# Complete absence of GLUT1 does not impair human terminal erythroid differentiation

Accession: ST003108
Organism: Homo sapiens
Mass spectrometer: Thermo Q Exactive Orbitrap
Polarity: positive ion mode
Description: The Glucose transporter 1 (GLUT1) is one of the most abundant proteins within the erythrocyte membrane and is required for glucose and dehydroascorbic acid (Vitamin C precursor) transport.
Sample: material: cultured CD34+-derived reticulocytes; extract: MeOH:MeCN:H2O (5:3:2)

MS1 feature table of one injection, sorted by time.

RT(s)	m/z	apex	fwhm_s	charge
57	391.284	1.6e5	66	-
57	99.056	1.3e5	29	-
57	100.064	6.8e4	20	-
57	71.061	6.4e4	11	-
57	362.029	5.1e4	8	-
57	72.069	4.7e4	12	-
57	598.131	4.5e4	8	-
57	117.066	3.3e4	26	-
57	159.138	2.9e4	51	-
57	255.232	2.9e4	65	-
57	141.085	2.6e4	22	-
57	225.060	2.0e4	55	-
57	388.022	1.5e4	20	-
57	298.081	1.2e4	46	-
57	91.056	1.1e4	5	-
57	222.112	2.2e5	55	-
57	179.093	6.9e4	20	-
57	213.123	3.1e4	7	-
57	150.055	2.1e4	11	-
57	115.051	1.5e4	49	-
57	238.107	2.7e4	14	-
58	97.969	4.9e4	54	-
58	131.082	4.2e4	52	-
58	336.104	2.7e4	5	-
58	99.014	2.0e4	4	-
58	195.102	1.8e4	36	-
58	741.194	1.8e4	50	-
58	436.342	1.7e4	47	-
58	554.175	1.6e4	50	-
58	169.122	1.6e4	7	-
58	205.086	1.6e4	3	-
58	97.102	1.6e4	50	-
58	161.096	1.2e4	7	-
58	100.040	1.5e5	24	-
58	69.071	1.2e5	58	-
58	405.009	1.1e5	26	-
58	361.036	8.7e4	10	-
58	84.056	6.1e4	28	-
58	72.045	4.6e4	28	-
58	114.972	3.2e4	57	-
58	416.999	2.1e4	10	-
58	128.071	2.1e4	57	-
58	197.103	2.0e4	8	-
58	96.056	1.5e4	7	-
58	172.060	1.4e4	2	-
58	198.507	1.1e4	3	-
59	608.088	3.0e5	19	-
59	223.063	1.5e5	65	-
59	371.101	1.1e5	66	1
59	240.050	1.1e5	8	-
59	176.034	5.2e4	8	-
59	273.091	5.1e4	58	-
59	426.991	5.1e4	12	-
59	445.119	3.9e4	52	1
59	268.045	3.7e4	8	-
59	411.972	3.5e4	10	-
59	687.109	3.2e4	9	-
59	118.050	2.2e4	28	-
59	643.145	2.1e4	5	-
59	404.088	2.1e4	2	-
59	610.093	1.7e4	15	-
59	687.202	1.7e4	2	-
59	158.081	1.7e4	31	-
59	129.102	1.4e4	43	-
59	595.135	1.3e4	6	-
59	629.159	1.3e4	4	-
59	73.066	1.7e5	56	-
59	660.172	8.7e4	6	1
59	209.015	7.2e4	9	-
59	388.114	6.6e4	4	-
59	138.018	6.0e4	9	-
59	180.515	4.0e4	9	-
59	583.160	3.9e4	9	-
59	333.570	3.4e4	8	-
59	152.034	2.5e4	9	-
59	237.091	2.3e4	2	-
59	101.024	2.2e4	14	-
59	146.081	2.1e4	36	-
59	444.031	1.7e4	20	-
59	190.022	1.6e4	6	-
59	220.064	1.4e4	2	-
59	197.507	6.5e4	10	-
59	75.056	5.9e4	49	-
59	155.974	3.3e4	36	-
59	184.060	2.1e4	8	-
59	176.037	2.1e4	12	-
59	536.165	2.1e4	55	-
59	519.138	2.1e4	52	-
59	185.154	1.8e4	49	-
60	212.055	2.2e5	8	1
60	630.070	6.5e4	28	-
60	166.050	6.4e4	9	-
60	380.111	5.9e4	3	-
60	349.036	4.7e4	6	-
60	681.101	4.5e4	7	-
60	156.029	4.0e4	9	-
60	223.116	3.9e4	23	-
60	341.050	3.6e4	5	-
60	167.143	2.3e4	59	-
60	384.003	2.2e4	9	-
60	125.071	2.2e4	58	-
60	584.088	2.1e4	24	-
60	420.993	1.9e4	7	-
60	122.060	1.9e4	13	-
60	193.040	1.8e4	9	-
60	333.062	1.8e4	5	-
60	696.057	1.7e4	4	-
60	238.129	1.7e4	11	-
60	172.526	1.6e4	5	-
60	200.201	1.6e4	41	-
60	96.045	1.4e4	47	-
60	406.013	1.4e4	7	-
60	115.039	1.3e4	6	-
60	130.123	1.2e4	3	-
60	742.195	1.2e4	5	-
60	375.996	7.5e4	9	-
60	609.091	6.4e4	19	-
60	392.039	5.1e4	8	-
60	279.159	5.0e4	77	-
60	148.097	4.8e4	58	-
60	339.103	4.4e4	7	-
60	188.501	4.2e4	8	-
60	199.180	4.0e4	78	-
60	392.287	4.0e4	57	-
60	139.963	3.5e4	55	-
60	374.988	3.4e4	8	-
60	697.064	3.0e4	7	-
60	453.171	2.8e4	5	-
60	281.051	2.6e4	57	-
60	373.097	2.2e4	57	-
60	283.263	2.0e4	52	-
60	377.996	1.8e4	9	-
60	172.097	1.7e4	12	-
60	416.014	1.6e4	5	-
60	109.076	1.6e4	45	-
60	145.104	1.5e4	50	-
60	610.183	1.5e4	42	-
60	389.111	1.4e4	41	-
60	399.346	1.4e4	44	-
60	159.006	1.4e4	41	-
61	204.086	2.4e5	20	1
61	138.055	1.1e5	19	-
61	275.106	7.7e4	57	-
61	297.082	6.9e4	65	-
61	294.154	4.2e4	6	-
61	222.039	4.0e4	8	-
61	201.029	3.6e4	8	-
61	174.040	2.9e4	9	-
61	216.159	2.6e4	3	-
61	235.169	2.2e4	52	-
61	254.102	1.6e4	3	-
61	589.044	1.6e4	26	-
61	606.084	1.6e4	17	-
61	200.010	1.5e4	4	-
61	225.043	1.5e4	10	-
61	78.998	1.3e4	38	-
61	71.086	1.2e4	41	-
61	146.060	1.2e4	4	-
61	288.060	1.1e4	4	-
61	189.521	9.1e4	10	-
61	188.115	4.3e4	4	-
61	181.532	3.5e4	9	-
61	99.014	3.4e4	2	-
61	237.086	2.0e4	5	-
62	168.065	2.8e4	24	-
62	227.164	1.6e4	51	-
62	375.223	1.5e4	3	-
62	375.114	7.0e4	4	-
62	404.112	4.4e4	4	-
62	260.197	1.5e4	3	-
62	113.035	1.3e4	6	-
62	251.106	1.7e4	5	-
62	93.602	1.2e4	3	-
63	185.042	5.8e4	7	-
63	186.076	5.6e4	20	-
63	233.113	2.8e4	5	-
63	424.138	1.7e4	3	-
63	245.099	1.7e4	9	-
63	247.128	1.2e4	4	-
63	137.082	1.1e4	6	-
63	70.013	1.7e5	57	-
63	103.039	3.1e4	6	-
63	113.096	1.5e4	40	-
64	82.066	1.1e4	16	-
64	135.068	3.1e4	4	-
64	233.092	2.4e4	5	-
64	93.037	1.8e4	10	-
64	410.159	1.5e4	6	-
65	246.206	2.6e5	9	1
65	351.040	6.3e4	6	-
65	203.081	5.8e4	8	-
65	121.966	1.2e4	36	-
65	79.520	1.1e4	3	-
66	262.165	4.2e4	6	-
66	170.081	1.6e4	9	-
66	118.069	1.3e4	35	-
66	119.082	1.0e4	4	-
66	151.937	1.0e4	6	-
66	85.077	1.3e5	58	-
66	116.053	9.8e4	12	-
66	221.092	7.7e4	8	-
66	162.058	3.0e4	9	-
66	126.103	2.7e4	46	-
66	103.076	2.2e4	57	-
66	189.052	1.6e4	7	-
66	307.584	9.6e3	4	-
66	112.051	9.4e3	10	-
67	99.014	3.7e4	7	-
67	111.092	2.5e4	53	-
67	168.123	2.0e4	8	-
67	188.092	1.5e4	8	-
67	652.052	1.5e4	17	-
67	281.946	9.5e3	27	-
67	151.096	1.9e5	9	1
67	102.013	3.4e4	55	-
67	196.154	2.9e4	8	-
67	132.004	2.1e4	54	-
67	150.027	1.8e4	56	-
67	97.077	1.4e4	38	-
67	232.980	1.2e4	5	-
67	133.930	1.2e4	14	-
67	187.057	1.2e4	5	-
67	89.003	1.1e4	24	-
67	159.965	1.1e4	35	-
67	662.007	1.0e4	17	-
67	138.066	9.9e3	11	-
67	199.169	9.1e3	4	-
67	118.968	8.1e3	5	-
68	75.027	5.5e4	23	-
68	121.972	3.5e4	44	-
68	87.056	2.1e4	35	-
68	742.195	1.1e4	10	-
68	115.039	1.1e4	22	-
68	217.066	9.8e3	7	-
68	406.013	9.6e3	10	-
68	352.117	1.6e4	4	-
69	171.138	1.7e4	51	-
69	225.043	1.3e4	34	-
69	702.212	1.3e4	33	-
69	89.072	1.2e4	10	-
69	100.014	1.0e4	13	-
69	124.059	1.0e4	34	-
69	290.134	2.5e4	8	-
69	86.007	1.7e4	40	-
70	85.040	4.2e4	21	-
70	96.056	1.2e4	29	-
70	68.050	1.0e4	7	-
70	210.932	8.8e3	7	-
70	85.085	8.7e3	9	-
70	331.284	1.2e4	25	-
71	122.071	3.8e4	27	-
71	161.096	1.3e4	36	-
71	593.157	9.8e3	32	-
71	537.166	9.0e3	5	-
72	217.066	1.2e4	3	-
72	100.932	1.2e4	34	-
72	137.082	1.1e4	7	-
73	87.005	2.1e5	54	-
73	126.972	5.3e4	64	-
73	225.016	3.1e4	36	-
73	156.042	9.9e3	4	-
73	213.159	9.4e3	21	-
73	93.602	8.9e3	9	-
74	84.960	6.3e4	56	-
74	98.072	5.9e4	53	-
74	113.024	1.5e4	41	-
74	142.967	1.5e4	39	-
74	299.079	1.2e4	9	-
74	215.912	9.9e3	18	-
74	388.022	9.7e3	13	-
74	205.086	1.3e4	39	-
74	119.082	8.3e3	5	-
74	138.995	7.6e3	4	-
75	280.162	8.6e3	21	-
75	177.064	7.5e3	5	-
75	167.977	4.7e4	41	-
75	362.985	4.1e4	34	-
75	137.964	2.1e4	55	-
76	154.967	5.0e4	55	-
76	176.013	1.9e4	39	-
76	125.964	1.9e4	49	-
76	91.058	1.4e4	39	-
76	227.200	1.1e4	17	-
76	333.569	1.1e4	15	-
76	345.893	1.1e4	29	-
76	128.107	1.1e4	22	-
76	90.948	9.5e3	6	-
76	98.014	9.5e3	11	-
76	204.226	8.6e3	4	-
76	181.532	9.5e3	5	-
76	241.216	8.8e3	23	-
76	422.158	8.8e3	3	-
76	74.069	7.8e3	12	-
77	322.992	1.1e5	36	1
77	130.008	8.7e4	55	-
77	150.014	1.3e4	35	-
77	125.003	1.2e4	33	-
77	112.967	1.0e4	17	-
77	184.097	9.3e3	4	-
77	508.188	9.0e3	4	-
77	144.957	8.4e3	7	-
77	79.019	2.1e5	42	-
77	101.060	9.0e4	14	-
77	120.024	5.7e4	54	-
77	106.992	4.5e4	53	-
77	72.938	4.0e4	55	-
77	99.014	3.8e4	6	-
77	141.979	2.5e4	38	-
77	145.035	1.4e4	36	-
77	301.474	1.3e4	9	-
77	87.506	1.3e4	18	-
77	210.933	9.3e3	6	-
77	70.515	9.3e3	13	-
77	176.034	8.9e3	3	-
78	158.003	2.9e5	53	-
78	159.969	1.2e5	52	-
78	378.132	5.0e4	7	1
78	243.026	3.6e4	35	-
78	186.112	1.6e4	10	-
78	161.003	1.5e4	35	-
78	229.104	1.2e4	10	-
78	140.985	8.3e3	3	-
78	247.128	2.2e4	8	-
78	179.990	1.4e4	37	-
78	413.266	1.2e4	28	-
78	128.971	1.0e4	29	-
78	447.116	8.3e3	15	-
79	101.509	1.1e4	4	-
79	162.076	7.8e3	13	-
79	133.101	7.7e3	9	-
80	195.993	1.2e4	34	-
80	446.120	1.2e4	33	-
81	197.103	1.3e4	7	-
81	79.520	1.1e4	27	-
81	207.985	1.1e4	29	-
81	213.922	9.9e3	15	-
81	182.117	7.7e3	3	-
81	119.082	1.1e4	5	-
81	137.082	9.1e3	4	-
82	141.066	9.2e3	6	-
82	129.054	7.0e3	6	-
83	88.024	5.3e4	37	-
83	402.130	4.4e4	14	-
83	142.962	1.8e4	46	-
83	195.101	1.2e4	9	-
83	537.166	9.7e3	20	-
83	135.081	6.5e3	5	-
83	217.154	7.7e3	3	-
84	157.974	7.5e3	10	-
84	99.014	4.1e4	11	-
84	107.050	1.9e4	53	-
84	131.107	9.4e3	30	-
84	79.055	8.5e3	8	-
84	192.065	7.5e3	4	-
85	149.060	1.9e4	20	-
85	251.106	1.2e4	11	-
85	122.019	2.1e4	51	-
85	198.001	1.0e4	22	-
85	118.066	9.0e3	4	-
85	140.071	8.2e3	5	-
85	140.962	7.9e3	3	-
86	140.982	2.5e4	38	-
86	190.993	1.7e4	38	-
86	299.061	1.6e4	43	-
86	209.092	1.6e4	10	-
86	758.221	1.3e4	38	-
86	141.983	9.2e3	7	-
86	229.180	9.2e3	15	-
86	152.047	9.0e3	16	-
86	144.957	8.5e3	8	-
86	743.194	7.1e3	4	-
86	157.086	1.1e4	35	-
86	85.085	9.5e3	20	-
86	121.029	8.7e3	7	-
86	133.101	8.5e3	12	-
86	138.995	8.4e3	11	-
86	170.081	7.6e3	6	-
87	149.966	1.4e4	38	-
87	323.996	9.4e3	14	-
87	180.990	8.9e3	6	-
87	87.506	8.7e3	6	-
87	247.166	7.6e3	3	-
87	148.018	1.5e4	45	-
87	163.998	9.6e3	11	-
87	197.154	8.8e3	9	-
87	173.117	7.3e3	4	-
87	425.133	7.3e3	3	-
88	183.102	1.0e4	11	-
88	217.066	9.8e3	11	-
88	195.102	1.2e4	7	-
89	112.087	1.1e5	60	-
89	138.986	3.0e4	41	-
89	80.949	1.8e4	20	-
89	293.174	1.6e4	47	-
89	162.002	1.3e4	31	-
89	142.948	1.1e4	31	-
89	667.176	1.1e4	28	-
89	684.202	8.7e3	9	-
89	91.055	8.1e3	9	-
89	401.060	6.7e3	5	-
